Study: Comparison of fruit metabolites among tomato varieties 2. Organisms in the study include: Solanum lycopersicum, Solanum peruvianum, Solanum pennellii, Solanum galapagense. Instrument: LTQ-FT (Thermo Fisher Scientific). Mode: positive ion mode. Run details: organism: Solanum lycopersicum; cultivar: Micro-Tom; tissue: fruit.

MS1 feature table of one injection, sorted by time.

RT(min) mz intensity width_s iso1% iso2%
38.03 432.239 1.4e5 12 26 -
38.03 846.447 9.1e4 9 47 15
38.03 1023.491 8.9e4 14 63 17
38.03 790.246 7.2e4 14 34 97
38.18 235.181 4.5e5 22 - -
38.33 778.542 1.0e5 192 - -
38.40 235.181 4.2e5 8 12 1
38.58 235.181 4.3e5 9 - -
38.65 235.181 4.7e5 34 13 -
38.81 520.341 9.7e5 13 24 2
38.84 235.181 4.7e5 20 15 -
38.84 520.333 1.5e5 13 25 -
39.07 782.571 6.0e5 485 45 -
39.13 235.181 4.9e5 9 13 -
39.13 380.034 1.2e5 8 - -
39.32 380.034 1.3e5 7 14 -
39.35 235.181 4.4e5 9 - -
39.51 377.042 7.5e4 41 - -
39.54 235.181 4.6e5 7 16 -
39.63 235.181 5.0e5 32 - -
39.65 520.341 4.7e5 13 24 3
39.73 784.579 7.2e4 437 - -
39.76 235.181 4.9e5 5 15 -
39.82 235.181 4.9e5 19 14 -
39.97 454.294 3.4e5 12 24 -
40.03 236.184 7.1e4 9 - -
40.15 235.181 5.1e5 17 - -
40.49 235.181 5.3e5 14 12 -
40.49 380.034 1.3e5 9 - -
40.51 236.184 7.3e4 5 - -
40.60 235.181 5.5e5 21 1 -
40.75 236.184 8.3e4 25 - -
40.89 377.042 8.4e4 25 - -
40.95 235.181 5.9e5 14 1 -
41.10 235.181 5.7e5 16 14 -
41.16 380.034 1.2e5 7 - -
41.44 235.181 6.0e5 20 - -
41.44 338.342 2.3e5 92 22 -
41.65 235.181 5.8e5 10 - -
41.68 338.343 1.9e5 16 - -
41.82 236.184 8.4e4 38 - -
41.99 235.181 6.1e5 38 - -
41.99 379.039 8.4e4 103 10 -
42.20 236.184 7.3e4 11 - -
42.25 377.042 8.6e4 75 - -
42.28 235.181 5.9e5 7 16 -
42.43 235.181 6.3e5 23 13 -
42.61 236.184 8.7e4 20 - -
42.69 610.290 1.5e5 7 - -
42.78 235.181 6.2e5 15 - -
42.93 610.292 1.3e5 6 - -
42.93 380.035 1.3e5 9 - -
42.98 496.341 5.6e5 17 22 -
42.98 496.333 7.1e4 20 23 -
43.01 236.184 8.0e4 19 - -
43.04 377.042 8.7e4 50 - -
43.14 235.181 6.7e5 23 12 -
43.19 235.181 6.1e5 5 13 -
43.30 379.040 8.8e4 72 - -
43.32 235.181 6.5e5 6 15 -
43.38 235.181 6.7e5 15 15 -
43.38 377.042 9.5e4 29 - -
43.46 235.181 6.0e5 6 - -
43.49 380.034 1.3e5 8 19 4
43.83 786.606 2.0e5 383 - -
44.14 235.181 6.2e5 14 13 -
44.14 787.610 9.5e4 88 - -
44.16 380.033 1.9e5 385 - -
44.19 235.181 7.2e5 42 11 -
44.24 377.042 9.4e4 46 - -
44.29 736.497 1.0e5 56 49 -
44.29 236.184 9.7e4 31 - -
44.37 235.181 6.2e5 8 - -
44.44 235.181 7.0e5 14 - -
44.47 761.593 1.4e5 317 - -
44.60 759.576 3.4e5 228 - -
44.68 236.184 8.2e4 15 - -
44.73 760.588 3.2e5 493 - -
44.80 758.572 7.6e5 277 - -
44.88 379.040 9.1e4 148 8 -
44.91 758.554 8.3e4 169 45 -
44.99 235.181 6.8e5 32 13 -
45.01 377.043 8.4e4 6 - -
45.22 235.181 6.9e5 33 - -
45.38 236.185 8.7e4 10 - -
45.41 377.042 9.1e4 19 - -
45.51 236.184 9.1e4 11 - -
45.68 236.184 9.8e4 11 - -
45.71 590.429 8.5e4 18 34 -
45.76 235.181 6.5e5 11 12 -
45.79 400.322 2.7e5 55 26 5
45.79 236.184 9.3e4 28 - -
45.90 235.181 7.2e5 56 - -
45.90 546.402 1.5e5 16 21 -
45.92 377.042 9.4e4 33 - -
46.06 502.375 1.5e5 16 23 -
46.20 458.349 1.4e5 19 19 -
46.30 414.323 9.3e4 17 - -
46.38 235.181 6.4e5 9 14 -
46.51 235.181 7.0e5 32 13 -
46.71 236.185 8.4e4 9 - -
46.81 235.181 6.8e5 8 14 -
46.94 377.043 9.3e4 65 - -
47.01 380.034 1.4e5 6 - -
47.09 235.181 6.7e5 8 - -
47.13 377.043 8.4e4 11 - -
47.24 426.338 1.1e5 42 27 -
47.29 235.181 7.4e5 62 13 -
47.29 378.036 6.8e5 1068 - -
47.51 740.508 8.0e4 63 - -
47.54 741.530 3.2e5 111 - -
47.59 236.184 9.5e4 9 - -
47.67 740.525 7.9e5 112 - -
47.69 236.184 1.0e5 18 - -
47.69 742.535 7.1e4 100 21 -
47.87 377.043 7.9e4 14 - -
47.87 740.508 7.9e4 32 - -
48.05 236.185 8.1e4 8 - -
48.17 235.181 7.2e5 21 14 -
48.30 236.184 1.0e5 8 - -
48.33 756.559 9.7e4 271 - -
48.40 235.181 7.2e5 26 - -
48.40 377.042 9.0e4 44 - -
48.56 235.181 6.6e5 8 - -
48.61 377.043 7.2e4 8 - -
48.64 236.184 9.8e4 20 8 -
48.88 235.181 7.3e5 16 - -
49.06 235.181 6.8e5 6 - -
49.14 236.184 1.0e5 21 - -
49.30 235.181 7.2e5 35 - -
49.33 738.510 2.3e5 79 45 -
49.36 377.042 8.7e4 45 - -
49.65 235.181 7.2e5 16 - -
49.68 379.039 8.7e4 135 12 35
49.73 236.184 9.9e4 26 - -
49.92 236.184 9.6e4 15 - -
50.06 377.042 9.3e4 39 - -
50.20 235.181 7.0e5 38 - -
50.42 235.181 7.2e5 46 14 -
50.48 429.374 1.2e5 56 - -
50.53 379.039 8.5e4 48 - -
50.67 235.181 7.1e5 12 - -
51.03 377.042 9.6e4 65 - -
51.09 715.513 9.2e4 86 21 -
51.20 235.181 6.9e5 18 15 -
51.42 235.181 7.6e5 50 11 -
51.42 714.509 2.2e5 94 - -
51.42 380.033 1.9e5 103 15 -
51.48 379.039 9.0e4 78 - -
51.53 380.034 1.5e5 7 - -
51.62 236.184 1.1e5 36 - -
52.17 376.040 4.5e5 7 17 -
52.17 610.291 1.6e5 9 - -
52.20 235.181 6.5e5 7 15 -
52.31 235.181 6.8e5 7 14 -
52.43 235.182 5.1e5 7 - -
52.43 609.288 4.9e5 9 37 -
52.43 376.041 4.7e5 9 15 -
52.43 380.036 1.6e5 9 - -
52.43 810.430 1.5e5 9 95 -
52.55 377.042 9.3e4 69 - -
52.59 235.181 6.7e5 9 14 -
52.68 236.184 9.7e4 38 9 -
52.71 379.039 8.6e4 93 - -
52.80 454.370 7.7e4 36 37 -
52.98 1123.685 1.8e5 191 67 -
53.04 235.181 6.9e5 7 - -
53.32 235.181 6.1e5 7 - -
53.54 235.181 6.7e5 30 14 -
53.95 236.184 8.3e4 10 - -
54.04 235.181 6.5e5 8 - -
54.44 235.181 7.1e5 51 14 1
54.60 235.181 6.7e5 8 - -
54.60 377.042 9.3e4 82 - -
54.85 235.181 6.9e5 19 14 -
54.95 236.184 9.1e4 19 - -
55.01 609.290 1.1e6 7 32 -
55.01 376.042 7.3e5 7 22 106
55.01 810.436 4.3e5 13 86 -
55.04 235.181 8.1e5 18 7 -
55.06 378.036 1.2e6 62 13 1
55.06 376.039 1.1e6 164 15 71
55.06 540.615 2.8e5 11 100 -
55.22 309.998 5.2e5 11 12 -
55.37 235.181 2.9e5 20 13 -
55.63 235.181 2.4e5 17 - -
55.93 311.997 1.2e5 9 - -
56.01 308.001 6.7e5 64 - -
56.01 311.996 1.9e5 14 12 -
56.04 1101.698 7.6e4 6 - -
56.06 307.998 7.4e4 75 - -
56.16 609.288 8.4e5 9 - -
56.16 308.003 3.8e5 9 11 101
56.16 811.432 2.4e5 11 - -
56.16 235.182 1.8e5 6 - -
56.16 311.997 1.2e5 9 - -
56.29 235.181 2.8e5 22 12 -
56.35 310.000 3.5e5 6 17 35
56.37 235.181 2.3e5 9 - -
56.58 235.181 2.2e5 9 2 -
56.61 311.996 1.2e5 6 - -
56.76 311.996 1.3e5 9 - -
56.81 310.000 3.7e5 13 - -
56.87 235.181 2.6e5 28 12 -
